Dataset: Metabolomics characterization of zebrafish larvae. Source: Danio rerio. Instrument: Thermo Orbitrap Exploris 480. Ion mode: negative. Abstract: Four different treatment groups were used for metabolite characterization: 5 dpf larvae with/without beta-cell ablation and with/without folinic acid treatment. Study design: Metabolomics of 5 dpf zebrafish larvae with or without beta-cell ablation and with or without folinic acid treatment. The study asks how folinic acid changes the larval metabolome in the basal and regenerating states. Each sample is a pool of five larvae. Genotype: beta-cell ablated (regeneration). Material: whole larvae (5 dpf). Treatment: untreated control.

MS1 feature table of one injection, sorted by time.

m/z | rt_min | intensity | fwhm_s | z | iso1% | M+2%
542.302 | 3.68 | 7.6e4 | 13 | - | - | -
79.030 | 3.71 | 4.6e5 | 8 | - | - | -
177.860 | 3.71 | 8.8e4 | 26 | - | - | -
279.057 | 3.71 | 8.6e4 | 26 | - | - | -
526.293 | 3.71 | 7.5e4 | 20 | - | - | -
568.362 | 3.72 | 7.5e4 | 12 | - | - | -
565.362 | 3.73 | 2.5e5 | 10 | - | - | -
525.281 | 3.73 | 2.1e5 | 18 | - | - | -
582.377 | 3.73 | 1.0e5 | 7 | - | - | -
562.335 | 3.73 | 6.4e4 | 13 | - | - | -
202.067 | 3.74 | 6.0e4 | 5 | - | - | -
103.015 | 3.75 | 1.0e5 | 5 | - | - | -
254.045 | 3.75 | 8.2e4 | 24 | - | - | -
183.007 | 3.77 | 4.2e5 | 24 | - | - | -
612.380 | 3.77 | 1.5e5 | 10 | 1 | 35 | 37
219.072 | 3.77 | 1.2e5 | 26 | - | - | -
588.260 | 3.77 | 9.9e4 | 9 | - | - | -
233.030 | 3.78 | 4.7e5 | 38 | - | - | -
544.318 | 3.78 | 4.5e5 | 10 | 1 | 29 | 39
182.054 | 3.78 | 3.2e5 | 50 | - | - | -
241.030 | 3.78 | 2.2e5 | 31 | - | - | -
540.331 | 3.78 | 2.0e5 | 12 | 1 | 36 | 20
185.004 | 3.78 | 1.7e5 | 31 | - | - | -
566.367 | 3.78 | 7.5e4 | 7 | - | - | -
554.345 | 3.79 | 2.6e5 | 13 | 1 | 32 | -
243.028 | 3.79 | 1.1e5 | 30 | - | - | -
572.349 | 3.79 | 8.8e4 | 12 | - | - | -
80.975 | 3.80 | 3.2e5 | 18 | - | - | -
173.004 | 3.80 | 2.7e5 | 38 | - | - | -
659.057 | 3.80 | 1.3e5 | 16 | - | - | -
94.991 | 3.80 | 1.0e5 | 16 | - | - | -
588.361 | 3.80 | 6.6e4 | 10 | - | - | -
93.009 | 3.81 | 6.0e5 | 5 | - | - | -
72.943 | 3.81 | 2.1e5 | 10 | - | - | -
70.946 | 3.81 | 2.0e5 | 10 | - | - | -
134.865 | 3.81 | 1.3e5 | 29 | - | - | -
358.017 | 3.85 | 4.0e5 | 17 | 1 | 12 | 14
528.286 | 3.85 | 2.3e5 | 15 | 1 | 30 | -
82.972 | 3.85 | 1.9e5 | 18 | - | - | -
534.305 | 3.85 | 1.7e5 | 12 | - | - | -
586.366 | 3.85 | 1.3e5 | 8 | 1 | 40 | -
176.028 | 3.85 | 7.5e4 | 44 | - | - | -
492.346 | 3.85 | 7.1e4 | 10 | - | - | -
504.309 | 3.85 | 6.8e4 | 10 | - | - | -
208.935 | 3.86 | 2.5e5 | 20 | - | - | -
175.001 | 3.86 | 1.4e5 | 38 | - | - | -
257.064 | 3.86 | 1.3e5 | 24 | - | - | -
210.932 | 3.86 | 9.8e4 | 9 | - | - | -
241.000 | 3.86 | 6.1e4 | 33 | - | - | -
286.912 | 3.86 | 6.0e4 | 8 | - | - | -
99.926 | 3.87 | 7.6e4 | 7 | - | - | -
190.039 | 3.87 | 7.2e4 | 50 | - | - | -
277.156 | 3.87 | 6.2e4 | 28 | - | - | -
837.506 | 3.87 | 6.0e4 | 9 | 2 | 129 | -
506.325 | 3.88 | 4.2e5 | 8 | 1 | 31 | -
888.515 | 3.88 | 4.0e5 | 14 | 1 | 46 | 16
158.939 | 3.88 | 2.7e5 | 16 | - | - | -
142.973 | 3.88 | 1.8e5 | 12 | - | - | -
140.976 | 3.88 | 1.7e5 | 13 | - | - | -
195.976 | 3.88 | 1.6e5 | 13 | - | - | -
193.979 | 3.88 | 1.3e5 | 12 | - | - | -
516.286 | 3.88 | 1.2e5 | 8 | - | - | -
197.973 | 3.88 | 9.5e4 | 10 | - | - | -
498.325 | 3.88 | 8.2e4 | 5 | - | - | -
87.973 | 3.88 | 7.3e4 | 12 | - | - | -
837.007 | 3.88 | 6.5e4 | 4 | 3 | 84 | -
136.863 | 3.88 | 5.9e4 | 14 | - | - | -
498.263 | 3.89 | 1.0e5 | 15 | - | - | -
174.861 | 3.89 | 9.6e4 | 24 | - | - | -
217.028 | 3.89 | 9.5e4 | 28 | - | - | -
176.859 | 3.89 | 7.9e4 | 22 | - | - | -
291.018 | 3.90 | 1.5e5 | 11 | - | - | -
277.007 | 3.90 | 7.2e4 | 31 | - | - | -
182.862 | 3.90 | 6.3e4 | 27 | - | - | -
195.044 | 3.90 | 6.2e4 | 10 | - | - | -
124.991 | 3.91 | 6.9e5 | 3 | - | - | -
111.020 | 3.91 | 3.0e5 | 22 | - | - | -
516.323 | 3.91 | 2.2e5 | 7 | 1 | 41 | 31
462.989 | 3.91 | 6.0e4 | 11 | - | - | -
180.860 | 3.92 | 1.2e5 | 29 | - | - | -
92.928 | 3.94 | 5.7e5 | 22 | - | - | -
116.929 | 3.94 | 5.0e5 | 4 | - | - | -
887.519 | 3.94 | 4.9e5 | 14 | - | - | -
494.325 | 3.94 | 2.7e5 | 7 | 1 | 27 | -
286.003 | 3.94 | 2.1e5 | 8 | - | - | -
221.081 | 3.94 | 1.6e5 | 12 | - | - | -
343.072 | 3.94 | 1.5e5 | 7 | 1 | 27 | -
232.048 | 3.94 | 1.4e5 | 24 | - | - | -
167.035 | 3.94 | 1.1e5 | 11 | - | - | -
476.278 | 3.94 | 1.1e5 | 7 | - | - | -
502.271 | 3.94 | 1.0e5 | 10 | - | - | -
314.066 | 3.94 | 9.5e4 | 29 | - | - | -
163.040 | 3.94 | 6.6e4 | 40 | - | - | -
640.411 | 3.94 | 6.1e4 | 5 | - | - | -
132.946 | 3.94 | 6.0e4 | 4 | - | - | -
808.492 | 3.95 | 5.3e5 | 19 | 1 | 55 | 17
332.045 | 3.95 | 5.3e5 | 9 | 1 | 13 | -
152.002 | 3.95 | 5.1e5 | 9 | - | - | -
508.341 | 3.95 | 3.6e5 | 6 | 1 | 22 | -
441.081 | 3.95 | 3.6e5 | 8 | 1 | 18 | 36
466.294 | 3.95 | 3.2e5 | 7 | 1 | 27 | -
223.001 | 3.95 | 2.3e5 | 36 | - | - | -
260.051 | 3.95 | 2.1e5 | 9 | - | - | -
192.067 | 3.95 | 1.7e5 | 11 | - | - | -
222.089 | 3.95 | 1.6e5 | 22 | - | - | -
252.074 | 3.95 | 1.6e5 | 6 | - | - | -
115.004 | 3.95 | 1.5e5 | 11 | - | - | -
112.999 | 3.95 | 1.3e5 | 11 | - | - | -
183.056 | 3.95 | 1.2e5 | 12 | - | - | -
71.014 | 3.95 | 1.2e5 | 12 | - | - | -
100.934 | 3.95 | 1.2e5 | 3 | - | - | -
329.055 | 3.95 | 1.1e5 | 7 | - | - | -
178.859 | 3.95 | 1.1e5 | 23 | - | - | -
205.035 | 3.95 | 9.7e4 | 15 | - | - | -
241.012 | 3.95 | 9.5e4 | 14 | - | - | -
177.023 | 3.95 | 9.4e4 | 25 | - | - | -
302.034 | 3.95 | 9.0e4 | 8 | - | - | -
224.999 | 3.95 | 8.7e4 | 17 | - | - | -
275.104 | 3.95 | 7.9e4 | 7 | - | - | -
116.024 | 3.96 | 1.3e5 | 21 | - | - | -
173.046 | 3.96 | 6.9e4 | 16 | - | - | -
199.011 | 3.97 | 2.5e5 | 11 | - | - | -
87.020 | 3.97 | 1.3e5 | 9 | - | - | -
328.045 | 3.97 | 1.1e5 | 29 | - | - | -
182.023 | 3.97 | 7.8e4 | 10 | - | - | -
186.114 | 3.98 | 7.0e5 | 20 | 1 | 12 | -
258.055 | 3.98 | 5.7e5 | 29 | 1 | 13 | -
278.090 | 3.98 | 5.5e5 | 40 | 1 | 28 | -
137.036 | 3.98 | 5.5e5 | 11 | 1 | 6 | -
116.929 | 3.98 | 5.3e5 | 6 | - | - | -
356.099 | 3.98 | 3.2e5 | 28 | 1 | 19 | -
187.024 | 3.98 | 2.7e5 | 71 | - | - | -
277.096 | 3.98 | 2.6e5 | 23 | 1 | 14 | 59
342.110 | 3.98 | 1.5e5 | 29 | - | - | -
273.128 | 3.98 | 1.3e5 | 12 | - | - | -
183.016 | 3.98 | 1.2e5 | 12 | - | - | -
300.040 | 3.98 | 1.1e5 | 9 | - | - | -
210.077 | 3.98 | 9.3e4 | 6 | - | - | -
193.035 | 3.98 | 7.4e4 | 8 | - | - | -
220.971 | 3.98 | 7.2e4 | 27 | - | - | -
269.060 | 3.98 | 6.8e4 | 29 | - | - | -
355.091 | 3.98 | 6.6e4 | 13 | - | - | -
374.222 | 3.99 | 5.5e5 | 35 | - | - | -
255.028 | 3.99 | 4.8e5 | 33 | 1 | 11 | 31
487.306 | 3.99 | 4.7e5 | 27 | - | - | -
88.004 | 3.99 | 3.9e5 | 21 | - | - | -
154.026 | 3.99 | 3.6e5 | 12 | - | - | -
376.218 | 3.99 | 1.8e5 | 7 | 1 | 19 | -
373.078 | 3.99 | 1.8e5 | 11 | - | - | -
180.067 | 3.99 | 1.6e5 | 14 | - | - | -
461.114 | 3.99 | 1.2e5 | 10 | - | - | -
251.081 | 3.99 | 1.2e5 | 7 | - | - | -
208.061 | 3.99 | 1.1e5 | 15 | - | - | -
438.104 | 3.99 | 7.8e4 | 5 | - | - | -
505.183 | 3.99 | 7.8e4 | 5 | - | - | -
475.172 | 3.99 | 7.7e4 | 7 | - | - | -
230.013 | 3.99 | 6.7e4 | 11 | - | - | -
201.077 | 3.99 | 6.7e4 | 29 | - | - | -
178.087 | 3.99 | 6.2e4 | 18 | - | - | -
210.044 | 4.00 | 2.6e5 | 11 | - | - | -
470.130 | 4.00 | 9.6e4 | 7 | - | - | -
153.869 | 4.02 | 1.9e5 | 12 | - | - | -
341.052 | 4.02 | 7.3e4 | 14 | - | - | -
381.251 | 4.02 | 6.4e4 | 9 | - | - | -
894.547 | 4.03 | 1.3e5 | 15 | - | - | -
85.004 | 4.04 | 6.7e5 | 10 | - | - | -
79.030 | 4.04 | 4.4e5 | 25 | - | - | -
162.023 | 4.04 | 2.1e5 | 16 | - | - | -
155.866 | 4.04 | 1.3e5 | 11 | - | - | -
112.015 | 4.04 | 6.4e4 | 18 | - | - | -
242.123 | 4.05 | 1.9e5 | 23 | - | - | -
168.037 | 4.05 | 8.4e4 | 16 | - | - | -
587.231 | 4.05 | 6.5e4 | 12 | - | - | -
166.103 | 4.06 | 6.1e5 | 14 | - | - | -
166.051 | 4.06 | 3.4e5 | 15 | - | - | -
104.025 | 4.06 | 2.9e5 | 57 | - | - | -
893.544 | 4.06 | 2.5e5 | 12 | - | - | -
115.040 | 4.06 | 2.0e5 | 18 | - | - | -
489.302 | 4.06 | 1.7e5 | 27 | - | - | -
896.544 | 4.06 | 1.3e5 | 13 | - | - | -
158.082 | 4.06 | 9.6e4 | 17 | - | - | -
280.036 | 4.06 | 9.2e4 | 10 | - | - | -
352.013 | 4.06 | 7.2e4 | 12 | - | - | -
438.299 | 4.06 | 6.5e4 | 8 | - | - | -
384.250 | 4.06 | 5.9e4 | 7 | - | - | -
99.009 | 4.07 | 5.3e5 | 4 | - | - | -
165.099 | 4.08 | 7.8e4 | 16 | - | - | -
138.067 | 4.10 | 1.5e5 | 46 | - | - | -
106.041 | 4.10 | 1.5e5 | 23 | - | - | -
897.546 | 4.10 | 7.1e4 | 14 | - | - | -
103.015 | 4.12 | 9.3e4 | 83 | - | - | -
117.046 | 4.15 | 1.9e5 | 18 | 1 | 12 | -
259.130 | 4.15 | 6.3e4 | 34 | - | - | -
193.086 | 4.16 | 3.0e5 | 18 | - | - | -
116.929 | 4.17 | 5.2e5 | 9 | - | - | -
131.010 | 4.17 | 1.0e5 | 12 | - | - | -
146.025 | 4.19 | 1.3e5 | 77 | - | - | -
101.024 | 4.21 | 2.7e5 | 10 | - | - | -
165.041 | 4.22 | 2.0e5 | 16 | - | - | -
159.030 | 4.22 | 1.6e5 | 39 | - | - | -
